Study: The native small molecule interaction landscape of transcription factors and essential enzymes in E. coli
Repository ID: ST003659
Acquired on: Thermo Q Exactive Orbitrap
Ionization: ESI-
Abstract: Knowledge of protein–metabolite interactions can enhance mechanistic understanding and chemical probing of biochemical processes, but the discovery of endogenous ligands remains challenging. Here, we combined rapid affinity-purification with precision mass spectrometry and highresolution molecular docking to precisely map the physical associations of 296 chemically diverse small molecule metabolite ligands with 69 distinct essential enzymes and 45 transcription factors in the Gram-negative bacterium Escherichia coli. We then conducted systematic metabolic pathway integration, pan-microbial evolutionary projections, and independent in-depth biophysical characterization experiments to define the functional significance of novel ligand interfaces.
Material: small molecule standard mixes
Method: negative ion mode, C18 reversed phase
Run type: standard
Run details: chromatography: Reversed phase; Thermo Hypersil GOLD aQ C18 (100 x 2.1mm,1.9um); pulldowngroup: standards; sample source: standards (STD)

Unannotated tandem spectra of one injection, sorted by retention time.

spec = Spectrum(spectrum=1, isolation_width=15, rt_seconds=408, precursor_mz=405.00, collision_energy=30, mz_values=[102.99, 117.00, 118.96, 130.98, 131.98, 132.98, 146.96, 158.98, 160.98, 174.95, 248.92, 274.96, 276.92, 288.94], intensity_values=[110, 76, 109, 595, 84, 198, 958, 350, 186, 999, 95, 122, 80, 159])

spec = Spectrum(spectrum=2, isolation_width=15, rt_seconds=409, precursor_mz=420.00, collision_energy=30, mz_values=[102.99, 118.96, 130.98, 132.98, 146.96, 158.98, 160.98, 174.95, 248.92, 276.92, 304.91, 387.28, 389.26, 419.30], intensity_values=[43, 98, 196, 73, 922, 117, 87, 999, 54, 104, 116, 64, 66, 83])

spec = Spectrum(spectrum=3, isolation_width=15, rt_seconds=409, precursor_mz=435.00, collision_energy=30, mz_values=[118.97, 130.98, 146.96, 174.95, 175.96, 220.93, 294.90, 304.91, 340.90, 350.89, 366.88], intensity_values=[98, 58, 999, 941, 48, 55, 45, 177, 50, 46, 41])

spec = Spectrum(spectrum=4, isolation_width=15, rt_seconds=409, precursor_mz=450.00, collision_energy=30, mz_values=[57.03, 87.01, 97.06, 102.99, 130.98, 135.00, 146.96, 158.98, 174.95, 258.98, 264.90, 274.96, 382.86, 389.26], intensity_values=[345, 410, 245, 315, 725, 293, 999, 254, 702, 249, 340, 322, 345, 535])

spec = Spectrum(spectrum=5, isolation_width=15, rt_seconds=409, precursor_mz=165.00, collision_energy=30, mz_values=[68.99, 86.99, 102.99, 103.99, 104.99, 118.96, 130.98, 131.98, 132.98, 136.93, 146.96], intensity_values=[999, 79, 599, 97, 230, 313, 735, 117, 462, 50, 127])

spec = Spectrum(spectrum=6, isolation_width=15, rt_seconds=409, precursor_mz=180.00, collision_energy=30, mz_values=[118.96, 146.96, 174.96], intensity_values=[586, 999, 59])

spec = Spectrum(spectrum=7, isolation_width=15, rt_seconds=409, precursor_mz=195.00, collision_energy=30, mz_values=[61.99, 91.02, 132.98, 135.01, 150.94, 150.99, 154.95, 155.11, 160.98, 168.95, 168.96, 169.96, 182.98, 188.97], intensity_values=[538, 121, 118, 124, 119, 124, 197, 139, 417, 243, 999, 119, 250, 162])

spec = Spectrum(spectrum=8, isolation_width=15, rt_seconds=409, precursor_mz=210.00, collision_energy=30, mz_values=[102.99, 130.98, 144.01, 152.97, 160.98, 162.95, 180.96, 181.97, 182.96, 182.98, 188.97, 197.99, 204.03, 207.01], intensity_values=[118, 111, 321, 189, 107, 112, 999, 187, 176, 163, 160, 278, 245, 97])

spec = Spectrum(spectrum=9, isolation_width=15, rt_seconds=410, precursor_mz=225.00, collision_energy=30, mz_values=[102.99, 130.98, 132.98, 148.97, 152.97, 158.98, 166.99, 180.96, 188.97, 194.98, 195.98, 196.94, 196.98, 196.99], intensity_values=[191, 334, 119, 155, 138, 152, 320, 703, 240, 999, 216, 258, 164, 138])

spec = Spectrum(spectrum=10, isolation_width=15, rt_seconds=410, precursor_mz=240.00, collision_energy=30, mz_values=[102.99, 117.00, 130.98, 132.98, 146.96, 158.98, 188.97, 190.97, 196.94, 202.99, 210.96, 216.97, 217.97, 218.97], intensity_values=[889, 296, 999, 241, 383, 277, 528, 226, 410, 254, 222, 838, 225, 380])

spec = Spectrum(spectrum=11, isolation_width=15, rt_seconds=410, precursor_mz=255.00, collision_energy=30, mz_values=[102.99, 117.00, 120.95, 130.98, 131.98, 132.98, 145.00, 158.98, 174.99, 188.97, 202.99, 214.99, 230.98, 255.23], intensity_values=[626, 584, 188, 999, 147, 140, 122, 252, 143, 191, 139, 205, 135, 936])

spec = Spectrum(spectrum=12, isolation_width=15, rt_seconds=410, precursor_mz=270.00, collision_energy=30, mz_values=[61.99, 102.99, 114.99, 117.00, 118.97, 130.98, 131.98, 132.98, 146.96, 158.98, 159.98, 160.97, 174.95, 269.25], intensity_values=[108, 295, 78, 96, 58, 999, 140, 227, 195, 609, 84, 151, 142, 65])
